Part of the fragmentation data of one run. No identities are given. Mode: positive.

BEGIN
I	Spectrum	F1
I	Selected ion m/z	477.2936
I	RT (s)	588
"Peak m/z","I"
"82.9447","53"
"91.0556","53"
"105.0712","54"
"147.1150","127"
"184.8895","43"
"253.0434","999"
"254.0475","142"
"271.0574","102"
"307.1102","46"
"309.1074","596"
"310.1120","203"
"363.1730","55"
"365.1701","314"
"366.1792","132"
"461.2684","131"
"462.2658","49"
"474.3515","58"
"475.3215","75"
END

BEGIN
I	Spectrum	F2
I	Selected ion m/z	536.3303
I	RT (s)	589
"Peak m/z","I"
"147.1171","77"
"253.0423","503"
"271.0539","41"
"281.0479","48"
"281.2951","225"
"282.2798","999"
"283.2807","130"
"299.3077","165"
"309.0630","41"
"309.1061","535"
"310.1083","180"
"327.1185","61"
"346.7870","42"
"365.1693","978"
"366.1741","155"
"367.1698","49"
"381.8066","56"
"383.1774","76"
"421.2278","238"
"422.2385","66"
"426.7918","71"
"497.2786","50"
"499.2758","422"
"500.2798","79"
END

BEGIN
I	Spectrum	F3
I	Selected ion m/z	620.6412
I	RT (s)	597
"Peak m/z","I"
"125.9906","28"
"269.9362","42"
"274.9319","28"
"289.9433","38"
"291.9408","32"
"292.9233","27"
"309.9485","28"
"311.9467","32"
"331.9542","114"
"333.9483","45"
"351.9600","94"
"353.9570","48"
"373.9631","39"
"393.9724","164"
"395.9670","53"
"411.9829","27"
"413.9790","110"
"415.9723","135"
"455.9875","163"
"457.9845","53"
"475.9923","232"
"476.9971","28"
"477.9886","412"
"478.9899","38"
"540.0063","999"
"541.0071","136"
"558.0178","306"
"559.0231","33"
END

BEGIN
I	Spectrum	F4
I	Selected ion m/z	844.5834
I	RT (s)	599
"Peak m/z","I"
"197.9634","57"
"381.3091","56"
"844.5860","999"
END

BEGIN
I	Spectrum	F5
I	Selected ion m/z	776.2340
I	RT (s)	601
"Peak m/z","I"
"149.0457","65"
"167.0553","62"
"223.0637","276"
"225.0448","103"
"267.0006","85"
"281.0532","161"
"282.0524","58"
"283.0470","50"
"285.0102","174"
"286.0108","49"
"297.0824","79"
"299.0620","398"
"300.0641","131"
"341.0190","176"
"342.0185","55"
"355.0706","999"
"356.0695","387"
"357.0686","258"
"359.0302","342"
"360.0294","121"
"361.0249","76"
"371.1023","281"
"372.1025","99"
"373.1003","99"
"429.0897","276"
"430.0918","105"
"431.0872","82"
"445.1217","91"
END

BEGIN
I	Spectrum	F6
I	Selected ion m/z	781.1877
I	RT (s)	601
"Peak m/z","I"
"73.0473","20"
"223.0628","61"
"224.0644","46"
"225.0591","31"
"281.0536","54"
"283.0443","24"
"285.0102","41"
"286.0080","22"
"299.0642","68"
"300.0652","57"
"301.0611","53"
"341.0205","32"
"343.0212","24"
"355.0693","139"
"356.0700","90"
"357.0681","100"
"358.0687","47"
"359.0309","64"
"360.0325","30"
"361.0293","45"
"371.1068","31"
"372.1015","54"
"373.0945","44"
"429.0883","28"
"430.0891","35"
"431.0888","38"
"446.1204","21"
"781.1886","999"
END

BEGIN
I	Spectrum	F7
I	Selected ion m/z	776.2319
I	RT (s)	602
"Peak m/z","I"
"149.0459","58"
"167.0541","57"
"223.0645","318"
"224.0637","66"
"225.0461","87"
"267.0038","113"
"281.0520","130"
"285.0102","156"
"297.0826","67"
"299.0603","421"
"300.0620","130"
"301.0581","66"
"341.0196","89"
"342.0190","61"
"355.0706","999"
"356.0705","391"
"357.0669","206"
"359.0307","341"
"360.0299","150"
"361.0294","60"
"371.1006","367"
"372.1016","102"
"373.0985","69"
"415.0360","73"
"429.0870","134"
"430.0934","86"
"431.0901","83"
"445.1180","99"
END

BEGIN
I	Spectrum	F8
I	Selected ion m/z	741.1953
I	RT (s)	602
"Peak m/z","I"
"147.0667","185"
"149.0462","501"
"167.0542","150"
"221.0848","197"
"223.0634","78"
"225.0419","158"
"239.0965","232"
"281.0513","519"
"282.0547","186"
"283.0507","68"
"285.0158","86"
"299.0628","999"
"300.0622","172"
"301.0576","98"
"326.9698","97"
"327.9707","67"
"341.0176","110"
"344.9737","195"
"345.9783","75"
"355.0675","217"
"359.0305","425"
"360.0265","218"
"361.0305","109"
"415.0358","280"
"416.0358","116"
"429.0908","83"
"430.0851","86"
"431.0835","122"
END

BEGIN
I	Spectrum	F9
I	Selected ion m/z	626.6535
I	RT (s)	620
"Peak m/z","I"
"190.9028","30"
"223.0631","28"
"269.9378","23"
"287.9507","34"
"289.9484","32"
"331.9597","32"
"351.9656","24"
"352.9669","22"
"355.0709","47"
"393.9765","29"
"394.9773","45"
"395.9713","35"
"415.9772","29"
"455.9867","25"
"456.9899","34"
"477.0022","39"
"477.9882","28"
"478.9857","26"
"479.9901","48"
"540.0091","47"
"541.0079","152"
"542.0106","79"
"559.0207","77"
"560.0248","34"
"622.0308","48"
"623.0333","999"
"624.0344","762"
"625.0352","87"
END

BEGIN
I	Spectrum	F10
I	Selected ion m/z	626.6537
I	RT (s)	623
"Peak m/z","I"
"190.9031","53"
"283.2657","31"
"285.0068","24"
"290.9346","24"
"309.9545","25"
"311.9522","26"
"331.9526","41"
"355.0765","37"
"393.9805","41"
"394.9688","28"
"413.9849","36"
"414.9816","24"
"415.9753","27"
"456.9892","31"
"458.9963","31"
"478.0038","22"
"478.9948","61"
"479.9927","33"
"540.0115","42"
"541.0040","139"
"542.0130","81"
"559.0218","69"
"560.0206","37"
"622.0240","42"
"623.0323","999"
"624.0331","628"
"624.4097","32"
"625.0374","96"
END

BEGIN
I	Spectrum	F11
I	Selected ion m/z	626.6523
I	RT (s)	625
"Peak m/z","I"
"190.9030","36"
"223.0626","46"
"289.9474","28"
"290.9286","23"
"299.0673","30"
"311.9416","30"
"334.9555","24"
"355.0697","62"
"393.9740","26"
"394.9765","26"
"414.9819","26"
"415.9715","34"
"455.9821","30"
"456.9914","45"
"477.9972","46"
"478.9925","41"
"479.9864","38"
"540.0134","59"
"541.0092","157"
"542.0111","66"
"559.0294","52"
"622.0261","52"
"623.0329","999"
"624.0320","687"
"625.0370","55"
END

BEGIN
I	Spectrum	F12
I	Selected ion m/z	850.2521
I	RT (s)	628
"Peak m/z","I"
"149.0459","70"
"167.0565","47"
"223.0647","220"
"224.0651","61"
"225.0438","69"
"239.0971","41"
"267.0013","64"
"281.0515","122"
"285.0102","156"
"297.0848","103"
"299.0618","332"
"300.0617","103"
"301.0581","62"
"341.0196","118"
"355.0705","999"
"356.0706","325"
"357.0681","210"
"359.0279","250"
"360.0314","85"
"361.0283","72"
"371.1017","319"
"372.1013","115"
"373.0978","86"
"415.0379","56"
"429.0890","219"
"430.0880","116"
"431.0864","46"
"445.1199","97"
END

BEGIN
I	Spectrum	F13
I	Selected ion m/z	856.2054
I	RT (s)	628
"Peak m/z","I"
"73.0477","52"
"223.0647","110"
"225.0614","64"
"268.9952","45"
"281.0504","46"
"285.0111","63"
"286.0093","56"
"287.0067","85"
"299.0642","123"
"300.0635","47"
"301.0576","86"
"341.0167","52"
"355.0692","338"
"356.0725","236"
"357.0681","381"
"358.0671","138"
"359.0286","151"
"359.0649","46"
"360.0313","87"
"361.0252","100"
"371.1028","140"
"372.1036","102"
"373.1005","152"
"374.0992","72"
"429.0919","65"
"430.0890","50"
"431.0868","83"
"856.2090","999"
END

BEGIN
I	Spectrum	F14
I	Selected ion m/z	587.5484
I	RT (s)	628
"Peak m/z","I"
"558.0186","166"
"559.0246","68"
"585.3857","40"
"586.0420","106"
"587.5459","999"
END

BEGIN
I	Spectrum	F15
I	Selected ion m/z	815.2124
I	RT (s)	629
"Peak m/z","I"
"73.0482","101"
"147.0660","69"
"149.0442","146"
"167.0551","188"
"207.0321","75"
"221.0845","208"
"225.0420","154"
"239.0961","358"
"267.0001","96"
"281.0527","299"
"282.0540","69"
"283.0430","67"
"285.0121","228"
"286.0098","70"
"299.0630","633"
"300.0624","101"
"301.0607","106"
"341.0230","93"
"344.9770","141"
"355.0706","999"
"356.0711","407"
"357.0700","197"
"358.0736","73"
"359.0298","170"
"361.0242","93"
"400.9872","99"
"415.0395","236"
"429.0911","129"
END

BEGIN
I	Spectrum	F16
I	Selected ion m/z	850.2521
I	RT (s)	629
"Peak m/z","I"
"149.0446","88"
"167.0553","53"
"223.0640","228"
"225.0434","88"
"266.9975","65"
"281.0513","154"
"285.0118","149"
"297.0834","41"
"299.0631","280"
"300.0637","82"
"301.0615","41"
"341.0170","128"
"355.0717","999"
"356.0709","365"
"357.0682","198"
"358.0710","39"
"359.0292","260"
"360.0314","109"
"361.0297","65"
"371.1013","319"
"372.1031","118"
"373.0960","71"
"415.0381","40"
"429.0912","221"
"430.0906","90"
"431.0891","78"
"445.1209","100"
"446.1234","43"
END

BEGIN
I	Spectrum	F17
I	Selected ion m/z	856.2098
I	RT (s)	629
"Peak m/z","I"
"190.9016","74"
"223.0651","111"
"225.0450","68"
"225.0658","69"
"267.0013","76"
"281.0551","132"
"282.0551","69"
"285.0074","78"
"287.0124","77"
"299.0670","187"
"300.0670","147"
"301.0633","216"
"343.0208","64"
"355.0713","316"
"356.0711","314"
"357.0706","517"
"358.0678","128"
"359.0268","73"
"359.0655","72"
"360.0322","58"
"361.0314","69"
"371.0970","108"
"373.0968","91"
"375.1018","82"
"429.0872","95"
"432.0797","63"
"447.1191","58"
"856.2101","999"
END

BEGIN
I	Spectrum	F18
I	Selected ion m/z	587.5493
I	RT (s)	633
"Peak m/z","I"
"310.3155","51"
"421.2364","79"
"558.0179","191"
"585.4697","51"
"586.0424","104"
"587.5463","999"
END

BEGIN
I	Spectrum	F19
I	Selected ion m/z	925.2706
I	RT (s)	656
"Peak m/z","I"
"223.0646","162"
"224.0666","56"
"239.0946","64"
"266.9992","51"
"281.0515","151"
"282.0525","51"
"285.0090","85"
"286.0115","51"
"299.0618","315"
"301.0637","75"
"341.0169","115"
"355.0706","999"
"356.0717","365"
"357.0695","191"
"359.0279","310"
"360.0282","75"
"361.0262","99"
"371.1019","559"
"372.1034","179"
"373.0967","130"
"415.0451","60"
"429.0905","389"
"430.0864","133"
"431.0891","107"
"445.1181","133"
"446.1204","66"
"447.1201","61"
"922.0098","241"
END

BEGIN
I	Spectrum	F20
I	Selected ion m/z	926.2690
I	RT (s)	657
"Peak m/z","I"
"73.0468","66"
"149.0450","63"
"223.0661","224"
"225.0477","57"
"267.0008","83"
"281.0527","146"
"285.0115","152"
"287.0112","51"
"297.0826","115"
"299.0632","255"
"341.0189","189"
"342.0169","67"
"355.0703","999"
"356.0717","376"
"357.0693","256"
"358.0694","57"
"359.0294","392"
"360.0291","129"
"361.0284","99"
"371.1021","486"
"372.1029","154"
"373.0978","122"
"415.0410","67"
"429.0888","336"
"430.0924","146"
"431.0871","87"
"445.1210","140"
"446.1226","80"
END

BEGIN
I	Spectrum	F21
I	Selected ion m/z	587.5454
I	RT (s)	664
"Peak m/z","I"
"190.9013","81"
"558.0154","84"
"585.4523","126"
"587.5484","999"
END

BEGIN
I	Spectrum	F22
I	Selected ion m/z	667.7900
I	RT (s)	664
"Peak m/z","I"
"311.2956","374"
"312.2991","112"
"667.7871","999"
END

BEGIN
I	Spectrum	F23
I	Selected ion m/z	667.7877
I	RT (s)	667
"Peak m/z","I"
"293.8052","53"
"311.2922","230"
"312.2972","60"
"335.1845","30"
"574.8860","29"
"667.7893","999"
END

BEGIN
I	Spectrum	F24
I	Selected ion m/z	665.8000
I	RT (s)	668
"Peak m/z","I"
"80.9484","212"
"311.2952","999"
"312.2993","472"
"342.2194","210"
"663.4701","629"
END

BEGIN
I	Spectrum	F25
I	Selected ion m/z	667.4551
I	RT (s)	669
"Peak m/z","I"
"311.2948","126"
"312.2994","62"
"665.3693","29"
"667.4507","999"
END

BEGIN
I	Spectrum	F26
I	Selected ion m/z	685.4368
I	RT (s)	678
"Peak m/z","I"
"683.5350","6"
"685.4365","999"
END

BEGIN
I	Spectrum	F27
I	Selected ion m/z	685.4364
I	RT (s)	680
"Peak m/z","I"
"685.2211","5"
"685.2852","7"
"685.4358","999"
END

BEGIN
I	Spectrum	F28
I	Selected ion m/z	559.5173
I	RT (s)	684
"Peak m/z","I"
"557.5322","42"
"559.5158","999"
END

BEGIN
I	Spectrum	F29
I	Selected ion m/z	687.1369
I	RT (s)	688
"Peak m/z","I"
"90.9764","25"
"685.4350","501"
"685.6238","26"
"687.1359","999"
END

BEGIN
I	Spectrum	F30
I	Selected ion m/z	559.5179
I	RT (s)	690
"Peak m/z","I"
"556.4736","14"
"559.5189","999"
END

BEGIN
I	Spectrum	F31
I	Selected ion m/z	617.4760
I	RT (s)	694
"Peak m/z","I"
"243.9472","27"
"287.9482","20"
"393.9724","43"
"415.9676","28"
"455.9907","24"
"476.0013","37"
"477.9898","72"
"540.0092","171"
"558.0204","53"
"559.5183","999"
"560.5243","412"
"561.5281","76"
"615.4407","25"
"615.5809","94"
END

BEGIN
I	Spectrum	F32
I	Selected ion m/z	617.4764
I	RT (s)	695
"Peak m/z","I"
"168.0060","20"
"226.9501","27"
"289.9401","20"
"331.9585","39"
"351.9693","47"
"393.9704","64"
"413.9810","27"
"415.9712","20"
"455.9885","41"
"475.9953","74"
"477.9926","72"
"540.0043","154"
"558.0134","80"
"559.5183","999"
"560.5229","438"
"561.5264","57"
"615.5820","106"
END

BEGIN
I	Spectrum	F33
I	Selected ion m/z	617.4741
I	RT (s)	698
"Peak m/z","I"
"331.9564","83"
"351.9606","61"
"393.9741","198"
"413.9743","126"
"455.9937","117"
"475.9991","178"
"477.9866","155"
"540.0074","526"
"558.0112","170"
"559.5168","999"
"560.5217","313"
"615.4149","92"
"615.5887","306"
END

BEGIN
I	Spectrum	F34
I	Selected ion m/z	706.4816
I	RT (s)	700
"Peak m/z","I"
"158.9653","50"
"216.9239","58"
"270.3199","70"
"287.0025","63"
"300.0714","53"
"703.4606","56"
"706.4855","999"
END

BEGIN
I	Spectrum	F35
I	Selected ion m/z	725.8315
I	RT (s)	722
"Peak m/z","I"
"90.9797","57"
"158.9641","64"
"218.9203","55"
"226.9547","64"
"685.4333","80"
"686.4320","108"
"723.5883","59"
"725.8271","999"
END

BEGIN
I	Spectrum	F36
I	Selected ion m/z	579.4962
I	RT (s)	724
"Peak m/z","I"
"107.9668","38"
"184.8883","61"
"208.8909","41"
"216.9245","83"
"226.9496","60"
"576.3862","42"
"576.4236","36"
"577.3907","70"
"579.4956","999"
END

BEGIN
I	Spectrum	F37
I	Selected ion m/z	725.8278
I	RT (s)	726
"Peak m/z","I"
"216.9245","138"
"226.9507","84"
"519.2698","42"
"685.4451","42"
"725.8300","999"
END

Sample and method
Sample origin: Acinonyx jubatus
Mass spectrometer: maXis
Method: C18 UHPLC, maXis Q-TOF, positive mode
Extract: 50% methanol
Material: feces
Treatment: beef-only diet
Project: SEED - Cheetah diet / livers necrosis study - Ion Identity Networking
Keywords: cheetah, liver, diet, food, fecal
